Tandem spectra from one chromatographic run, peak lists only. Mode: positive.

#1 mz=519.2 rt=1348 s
281.1(18); 283.0(4); 298.4(9); 299.1(100); 415.3(8); 503.3(71)

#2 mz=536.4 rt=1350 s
281.2(16); 299.0(97); 415.3(4); 503.2(75); 519.2(100)

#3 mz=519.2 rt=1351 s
281.2(14); 298.9(100); 415.3(5); 503.2(62)

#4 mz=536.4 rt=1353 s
281.2(18); 298.9(99); 415.3(5); 503.3(80); 519.2(100)

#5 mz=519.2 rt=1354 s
281.2(18); 283.0(3); 299.0(100); 359.0(4); 415.3(8); 503.2(67)

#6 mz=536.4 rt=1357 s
281.2(15); 298.9(96); 415.2(4); 503.2(73); 519.2(100)

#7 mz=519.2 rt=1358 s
281.1(17); 283.0(4); 298.9(100); 415.2(7); 503.3(63)

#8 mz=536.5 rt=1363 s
281.2(16); 298.9(94); 415.3(4); 503.3(72); 519.2(100)

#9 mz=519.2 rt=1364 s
281.2(14); 298.9(100); 359.0(4); 415.3(7); 503.3(61)

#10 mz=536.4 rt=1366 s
281.1(16); 298.9(100); 415.3(5); 503.3(78); 519.3(100)

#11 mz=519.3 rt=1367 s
281.1(11); 298.4(12); 299.1(100); 415.2(7); 503.3(61)

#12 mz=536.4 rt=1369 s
281.1(17); 298.9(92); 415.3(4); 503.3(71); 519.2(100)

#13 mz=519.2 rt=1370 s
281.2(12); 283.1(3); 298.1(5); 299.0(100); 415.1(10); 503.4(62)

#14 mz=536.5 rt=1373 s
281.1(16); 299.0(92); 415.3(4); 503.3(75); 519.2(100)

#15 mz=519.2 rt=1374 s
281.2(13); 282.9(4); 298.9(100); 415.2(9); 503.3(85)

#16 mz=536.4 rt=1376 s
281.2(17); 298.4(13); 299.1(88); 415.2(4); 503.2(78); 519.3(100)

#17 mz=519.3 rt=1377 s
281.2(16); 283.0(4); 299.0(100); 415.2(6); 503.3(63)

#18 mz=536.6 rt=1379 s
281.2(14); 298.9(94); 415.3(3); 503.2(73); 519.2(100)

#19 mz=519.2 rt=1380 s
281.2(16); 283.1(4); 299.0(100); 359.0(4); 415.2(7); 503.2(61)

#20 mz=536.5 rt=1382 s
281.1(16); 299.0(98); 415.3(4); 503.2(73); 519.2(100)

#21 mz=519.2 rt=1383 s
281.2(17); 299.0(100); 359.0(3); 415.3(7); 503.3(71)

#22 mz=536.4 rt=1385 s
281.1(16); 298.9(97); 415.2(5); 503.2(75); 519.2(100)

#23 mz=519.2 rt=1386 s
281.2(17); 298.9(100); 359.0(4); 415.3(6); 503.3(79)

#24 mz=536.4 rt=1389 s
281.1(17); 298.9(100); 415.3(5); 503.3(75); 519.2(99)

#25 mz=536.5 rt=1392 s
281.2(17); 298.9(92); 415.3(3); 503.3(71); 519.2(100)

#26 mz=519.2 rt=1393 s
281.1(23); 298.4(13); 299.1(100); 415.3(9); 503.2(70)

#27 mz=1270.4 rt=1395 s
784.1(8); 830.1(7); 855.1(5); 883.1(18); 954.2(7); 980.2(5); 998.2(37); 999.3(11); 1097.3(20); 1098.4(6)
1226.4(100); 1227.5(35); 1252.4(54); 1253.5(18)

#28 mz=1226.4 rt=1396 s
437.5(8); 536.7(11); 649.8(8); 659.8(14); 684.9(9); 776.9(11); 784.0(16); 830.2(4); 954.2(100); 955.2(18)
982.2(5); 1053.3(86); 1054.3(18); 1081.3(5)

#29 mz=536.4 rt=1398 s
281.1(16); 297.0(3); 298.9(97); 415.3(4); 503.3(76); 519.2(100)

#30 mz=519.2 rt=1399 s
281.1(15); 283.0(3); 299.0(100); 415.3(7); 503.2(64)

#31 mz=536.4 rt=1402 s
281.2(17); 298.9(86); 415.3(4); 503.2(74); 519.2(100)

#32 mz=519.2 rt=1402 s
281.2(13); 283.1(3); 299.0(100); 359.1(3); 415.2(8); 503.3(55)

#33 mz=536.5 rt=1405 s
281.1(17); 298.9(89); 415.3(4); 503.2(64); 519.3(100)

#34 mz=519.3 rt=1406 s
281.1(16); 283.0(6); 298.9(100); 415.2(6); 503.2(58)

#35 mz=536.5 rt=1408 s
281.1(16); 298.9(97); 415.3(4); 503.3(69); 519.2(100)

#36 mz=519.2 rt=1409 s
281.2(15); 299.0(100); 415.3(8); 503.3(57)

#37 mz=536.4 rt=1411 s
281.2(16); 299.0(100); 415.3(5); 503.2(75); 519.2(100)

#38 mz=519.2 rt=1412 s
281.2(17); 283.0(4); 299.0(100); 358.9(4); 415.3(8); 503.3(62)

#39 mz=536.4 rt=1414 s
281.2(17); 298.9(100); 415.3(4); 503.3(65); 519.2(99)

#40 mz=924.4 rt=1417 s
285.1(5); 298.9(6); 325.1(11); 341.2(5); 355.2(64); 358.9(24); 371.3(17); 429.3(100); 445.2(17); 503.3(10)
519.3(4); 651.2(4); 888.7(14); 889.4(53)

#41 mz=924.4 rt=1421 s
285.1(4); 299.0(7); 325.2(10); 341.2(6); 342.9(3); 355.2(60); 358.9(25); 371.2(16); 429.2(100); 445.3(20)
503.3(8); 519.3(4); 889.1(69)

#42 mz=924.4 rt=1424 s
281.2(5); 285.0(4); 298.9(8); 325.2(12); 341.2(7); 355.2(64); 359.0(28); 371.3(18); 429.2(100); 445.3(16)
503.4(8); 519.3(6); 888.5(5); 889.3(62)

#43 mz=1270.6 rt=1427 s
784.1(8); 830.0(5); 883.1(22); 884.1(6); 954.2(8); 980.2(5); 998.3(40); 999.3(17); 1097.3(21); 1098.4(10)
1226.4(100); 1227.5(50); 1252.4(54); 1253.5(28)

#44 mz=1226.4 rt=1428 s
437.6(6); 536.6(13); 649.8(5); 659.9(10); 685.0(5); 777.0(19); 784.0(18); 784.9(5); 830.0(6); 954.2(100)
955.3(30); 981.6(5); 1053.3(82); 1054.3(30)

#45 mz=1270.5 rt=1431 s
784.1(7); 830.1(7); 855.1(6); 883.1(22); 954.2(6); 980.3(6); 998.2(40); 999.2(16); 1097.3(21); 1098.4(8)
1226.4(100); 1227.5(47); 1252.4(55); 1253.4(28)

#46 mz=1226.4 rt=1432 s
437.5(7); 536.7(10); 649.7(6); 659.7(10); 685.0(4); 776.9(8); 784.0(12); 829.9(3); 883.1(3); 954.2(100)
955.2(28); 982.2(4); 1053.3(73); 1054.3(25)

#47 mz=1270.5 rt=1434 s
784.0(9); 830.1(6); 855.1(7); 883.1(19); 884.2(6); 954.2(8); 998.2(35); 999.3(16); 1097.3(18); 1098.5(9)
1226.5(100); 1227.5(47); 1252.4(54); 1253.5(26)

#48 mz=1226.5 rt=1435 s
437.5(7); 536.6(12); 649.7(7); 659.8(12); 685.0(7); 776.9(12); 784.1(13); 785.1(4); 830.2(4); 954.2(100)
955.2(30); 981.2(4); 1053.3(98); 1054.4(30)

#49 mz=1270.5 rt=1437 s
784.1(8); 830.1(6); 855.1(6); 883.1(20); 954.2(6); 980.2(6); 998.2(43); 999.4(10); 1097.3(18); 1098.3(7)
1226.5(100); 1227.5(36); 1252.4(51); 1253.5(25)

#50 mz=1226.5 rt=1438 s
437.5(8); 536.6(10); 649.9(6); 659.7(11); 684.9(6); 777.0(8); 784.0(14); 830.2(6); 883.1(5); 954.2(100)
955.3(19); 982.3(5); 1053.3(77); 1054.4(20)

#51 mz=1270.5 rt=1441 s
784.0(7); 830.1(6); 883.1(24); 884.1(5); 954.2(7); 980.3(5); 998.2(42); 999.2(14); 1097.3(19); 1098.3(8)
1226.4(100); 1227.4(40); 1252.5(52); 1253.6(20)

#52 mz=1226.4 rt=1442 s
437.5(9); 536.7(11); 659.8(11); 684.9(6); 777.0(10); 784.0(16); 785.0(4); 883.0(5); 954.2(100); 955.3(22)
982.2(4); 1053.3(81); 1054.3(20); 1081.4(4)

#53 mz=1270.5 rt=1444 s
784.0(7); 830.0(6); 855.1(6); 883.1(23); 954.2(7); 980.2(6); 998.2(44); 999.3(15); 1097.3(21); 1098.4(9)
1226.4(100); 1227.4(48); 1252.4(56); 1253.5(25)

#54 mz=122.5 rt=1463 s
101.9(96); 110.1(27); 110.8(100); 122.3(6)

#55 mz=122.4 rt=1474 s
101.8(89); 110.1(26); 110.8(100); 122.2(6)

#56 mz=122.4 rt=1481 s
101.9(76); 109.9(15); 110.7(100); 122.2(5)

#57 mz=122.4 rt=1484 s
101.9(95); 110.1(22); 110.8(100); 122.3(6)

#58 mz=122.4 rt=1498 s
101.9(94); 110.1(29); 110.8(100); 122.2(4)

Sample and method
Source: Penicillium allii
Instrument: LCQ Fleet
Material: crude extract
Study: Penicillium allii
